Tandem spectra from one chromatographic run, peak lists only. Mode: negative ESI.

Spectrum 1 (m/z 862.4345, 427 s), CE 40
73.084 4
78.957 100
115.920 14
116.920 6
116.927 24
117.918 4
163.897 5
168.042 4
177.912 7
179.891 28
180.899 17
196.894 42
198.867 5
202.931 5
219.924 9
241.846 4
283.243 23
327.195 5
327.234 94
474.336 6
492.346 21
502.204 73
520.215 5
796.057 5
802.579 74

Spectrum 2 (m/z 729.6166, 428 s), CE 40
51.025 63
64.091 58
202.805 60
609.781 67
627.164 100

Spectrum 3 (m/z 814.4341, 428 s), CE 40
75.939 13
78.958 100
99.924 13
141.959 22
152.995 14
179.891 17
196.894 25
228.941 14
255.234 39
279.233 21
283.242 14
291.833 13
327.234 78
545.326 14
561.458 15
654.198 19
672.850 15
746.513 43
747.676 15
754.384 20
814.423 60

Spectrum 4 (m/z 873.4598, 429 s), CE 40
67.071 10
78.957 100
99.924 13
115.919 46
116.927 20
149.996 9
158.883 8
179.892 30
196.895 32
283.264 18
502.290 9
517.545 9
873.459 96

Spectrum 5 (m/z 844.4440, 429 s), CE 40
76.077 10
78.958 100
96.959 16
97.930 28
113.925 16
115.919 71
116.920 13
139.965 14
158.974 12
177.897 27
194.900 37
207.865 10
239.238 20
500.206 33
598.510 11
784.397 12
826.430 22
844.442 36

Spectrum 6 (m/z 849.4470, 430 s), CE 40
72.000 5
78.958 100
99.924 13
100.924 10
112.876 6
152.994 9
179.891 11
181.891 6
196.895 14
197.894 7
239.236 6
240.242 6
268.119 6
297.280 8
327.234 11
328.237 11
432.461 7
439.510 7
503.200 7
505.208 8
774.012 7
779.212 7
789.391 15
849.437 19

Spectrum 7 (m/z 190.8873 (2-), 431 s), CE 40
146.897 97
158.890 5
162.893 100
190.888 4

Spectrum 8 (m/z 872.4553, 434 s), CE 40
72.962 7
73.085 7
78.957 100
99.924 30
115.919 23
116.927 9
141.959 6
179.892 38
196.894 40
197.976 8
265.253 11
306.725 7
401.247 17
477.732 7
528.219 28
749.564 7
806.531 7
812.413 15
854.440 10
872.460 33

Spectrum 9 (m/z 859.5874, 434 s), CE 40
100.932 3
115.919 100
116.927 5
158.974 23

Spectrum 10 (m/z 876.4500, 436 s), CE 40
78.958 100
96.968 9
99.924 28
114.948 10
115.919 30
152.995 14
179.891 18
180.900 11
196.895 40
269.249 26
327.233 7
352.418 8
490.666 7
532.212 19
647.852 7
773.963 8
816.403 21
825.402 8
876.458 37

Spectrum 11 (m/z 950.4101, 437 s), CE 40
78.957 67
115.920 34
146.898 14
162.893 32
242.859 41
299.813 8
553.766 8
590.177 14
625.060 8
918.424 100

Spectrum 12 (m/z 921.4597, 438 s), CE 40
78.958 100
139.906 10
159.893 7
239.861 12
287.845 6
462.472 7
519.219 10
521.232 14
537.226 20
565.221 39
599.446 6
829.443 14
889.413 30
897.171 8

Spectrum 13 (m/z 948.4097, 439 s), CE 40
78.957 77
143.888 8
144.897 9
159.893 11
160.891 23
236.862 10
239.862 24
240.860 44
401.250 6
588.178 14
679.074 7
916.422 100

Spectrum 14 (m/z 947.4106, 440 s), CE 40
76.029 5
78.958 55
143.898 8
158.892 8
159.893 25
161.960 6
222.857 8
238.860 14
239.861 42
254.849 9
322.284 7
354.341 6
587.178 16
915.425 100
919.782 9

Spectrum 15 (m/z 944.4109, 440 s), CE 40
78.958 66
95.031 9
109.036 8
115.920 9
139.891 16
140.899 10
156.894 41
171.882 9
219.858 12
236.861 64
251.849 12
358.108 9
584.180 31
810.668 11
912.418 100

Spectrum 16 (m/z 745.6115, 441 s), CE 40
78.958 48
135.976 41
138.156 46
327.234 71
464.097 43
699.607 100

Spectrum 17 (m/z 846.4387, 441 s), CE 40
78.958 100
99.924 21
100.996 13
115.919 23
141.958 12
179.892 33
190.078 13
196.894 53
239.238 21
266.115 15
375.233 20
394.776 13
499.102 15
500.191 16
502.204 38
550.032 13
599.002 14
738.282 13
786.395 29
828.424 15
846.435 36

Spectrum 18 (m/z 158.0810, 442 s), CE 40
58.028 25
98.060 4
99.924 4
114.091 8
115.919 100
116.070 28
116.927 4
140.071 7
141.889 4
158.081 11

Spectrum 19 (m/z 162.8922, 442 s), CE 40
65.932 1
68.994 1
77.104 1
91.018 1
92.994 7
116.920 5
118.923 1
118.991 1
135.044 1
142.924 1
142.992 4
145.890 6
162.893 100

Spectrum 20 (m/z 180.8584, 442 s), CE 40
68.994 1
69.945 1
79.955 1
80.025 1
92.993 2
94.992 1
104.995 1
132.990 1
136.983 2
137.059 1
140.994 2
160.985 1
161.000 1
163.887 5
164.895 2
180.858 100

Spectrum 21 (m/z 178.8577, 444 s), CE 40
72.083 1
90.997 1
92.994 2
116.919 1
121.028 1
130.992 2
134.987 1
140.854 1
159.005 2
161.885 16
162.893 11
178.858 100

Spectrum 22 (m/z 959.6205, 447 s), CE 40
97.934 4
149.096 100
154.838 3
311.202 28
323.203 12
470.207 4
473.305 17
475.958 4
959.619 71

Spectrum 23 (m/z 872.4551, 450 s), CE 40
69.068 14
78.957 100
99.924 21
115.920 58
179.891 18
181.231 14
196.895 27
398.981 16
402.857 19
528.218 23
754.415 17

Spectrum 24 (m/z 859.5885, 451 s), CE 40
115.919 100
116.928 3
158.975 24

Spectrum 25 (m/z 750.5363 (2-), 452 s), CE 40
107.589 3
115.920 3
120.223 3
139.556 3
140.011 9
188.606 3
283.244 9
284.248 13
285.252 8
327.233 22
328.236 31
329.241 17
438.299 9
439.303 12
440.304 9
470.738 3
750.538 100

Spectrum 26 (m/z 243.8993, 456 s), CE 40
61.987 100
99.924 14
100.925 10
115.919 23
116.927 4
151.913 4
158.892 6
159.893 78
197.906 21
199.851 3
200.090 3
200.851 26
243.900 16

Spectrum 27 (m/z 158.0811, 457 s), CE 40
58.028 26
98.060 4
99.924 3
100.932 3
114.091 8
115.919 100
116.070 30
116.927 3
140.071 7
141.889 5
158.081 13

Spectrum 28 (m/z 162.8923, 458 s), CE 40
68.994 1
91.018 1
92.994 9
112.014 1
118.924 1
118.992 1
119.049 1
142.992 5
145.890 7
162.893 100

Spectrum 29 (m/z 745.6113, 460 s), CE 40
224.093 36
313.942 43
341.913 39
576.215 40
699.607 100

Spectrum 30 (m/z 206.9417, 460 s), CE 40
75.002 4
92.994 5
116.995 7
118.992 10
148.900 4
162.982 12
164.895 100
166.992 5
174.860 6
186.998 7
206.942 14

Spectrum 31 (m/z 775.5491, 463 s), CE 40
78.958 100
168.042 24
327.234 4
328.237 4
715.578 67

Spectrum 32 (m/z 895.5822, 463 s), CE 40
126.975 92
482.263 89
498.001 80
527.285 100
596.709 94
623.123 80

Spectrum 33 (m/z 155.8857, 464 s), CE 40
63.027 1
84.044 1
122.116 1
139.891 11
155.886 100

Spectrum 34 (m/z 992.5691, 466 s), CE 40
99.924 4
115.919 100
158.975 23

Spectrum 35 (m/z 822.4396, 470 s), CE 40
64.900 26
70.007 35
78.958 100
90.965 19
99.925 32
148.168 21
165.191 25
179.892 25
194.819 20
196.895 35
239.238 29
359.142 20
502.202 27
785.734 24
822.436 41

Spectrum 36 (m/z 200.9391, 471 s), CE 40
69.064 4
99.924 3
130.050 5
140.995 4
158.892 100
159.893 3
180.991 6
200.940 11

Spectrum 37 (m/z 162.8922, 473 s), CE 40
68.994 1
91.018 1
92.994 8
94.992 1
118.992 1
119.049 1
142.992 3
145.889 6
162.893 100

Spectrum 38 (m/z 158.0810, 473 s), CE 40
58.028 18
98.060 3
114.091 6
115.919 100
116.070 24
116.927 5
140.071 6
141.889 5
158.081 10

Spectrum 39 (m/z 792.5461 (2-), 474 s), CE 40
123.373 6
140.010 13
281.248 25
282.251 29
283.257 11
284.269 9
285.259 9
328.236 8
329.250 36
330.252 39
331.256 25
388.330 7
430.763 8
701.935 7
769.190 6
792.550 100

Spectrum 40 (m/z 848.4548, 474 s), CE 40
78.958 100
99.924 25
179.891 32
196.895 56
230.742 20
297.741 18
371.324 20
438.388 22
541.613 20

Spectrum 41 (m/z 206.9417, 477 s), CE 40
75.002 3
92.994 6
116.995 8
118.992 8
143.049 4
162.982 9
164.895 100
166.992 9
174.861 10
186.998 8
206.942 12

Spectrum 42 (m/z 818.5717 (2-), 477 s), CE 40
168.042 8
224.069 5
229.196 5
283.267 81
327.233 100
508.342 19
818.572 97

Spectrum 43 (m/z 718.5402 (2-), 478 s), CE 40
255.233 100
718.541 26

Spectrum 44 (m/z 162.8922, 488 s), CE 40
68.994 1
91.018 1
92.994 7
93.033 1
114.999 1
118.991 2
119.049 1
142.992 3
145.890 6
162.893 100

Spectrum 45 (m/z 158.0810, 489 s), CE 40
58.028 27
98.060 4
100.932 3
114.091 8
115.919 100
116.070 32
116.927 4
140.070 7
141.889 6
158.081 13

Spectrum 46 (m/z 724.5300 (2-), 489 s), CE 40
126.586 5
135.137 5
140.011 10
252.397 6
259.245 10
279.233 18
289.833 6
303.233 100
438.301 18
528.779 5
724.530 89
743.332 6
1446.940 7

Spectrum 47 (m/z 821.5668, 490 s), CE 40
61.987 100

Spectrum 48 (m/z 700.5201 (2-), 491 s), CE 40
121.079 4
140.011 6
239.239 5
243.259 4
270.634 5
279.233 90
280.236 100
281.239 61
372.099 5
419.277 5
437.290 8
438.290 7
520.570 5
700.521 90

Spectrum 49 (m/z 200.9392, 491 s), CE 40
99.924 7
130.050 4
132.989 3
142.897 4
158.892 100
180.991 5
181.007 3
200.940 12

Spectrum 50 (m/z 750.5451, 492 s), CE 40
60.011 4
75.934 4
78.958 28
81.085 4
108.921 4
147.097 4
208.150 5
241.218 11
255.235 7
329.249 100
438.300 15
593.865 5
690.542 8
729.965 4
750.547 32

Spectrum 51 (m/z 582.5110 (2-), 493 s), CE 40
85.269 8
96.504 21
101.926 7
237.222 16
280.265 31
283.413 9
325.189 9
391.768 9
443.200 8
488.484 10
536.505 100

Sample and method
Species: Mus musculus
MS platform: Thermo Q Exactive Plus Orbitrap
Treatment: sham surgery (control)
Method: negative ion mode, reversed phase C18
Genotype: Fgf21 floxed control (wild type)
Material: heart
Time: 8 weeks post-surgery
Sample: surgery: Sham
Study: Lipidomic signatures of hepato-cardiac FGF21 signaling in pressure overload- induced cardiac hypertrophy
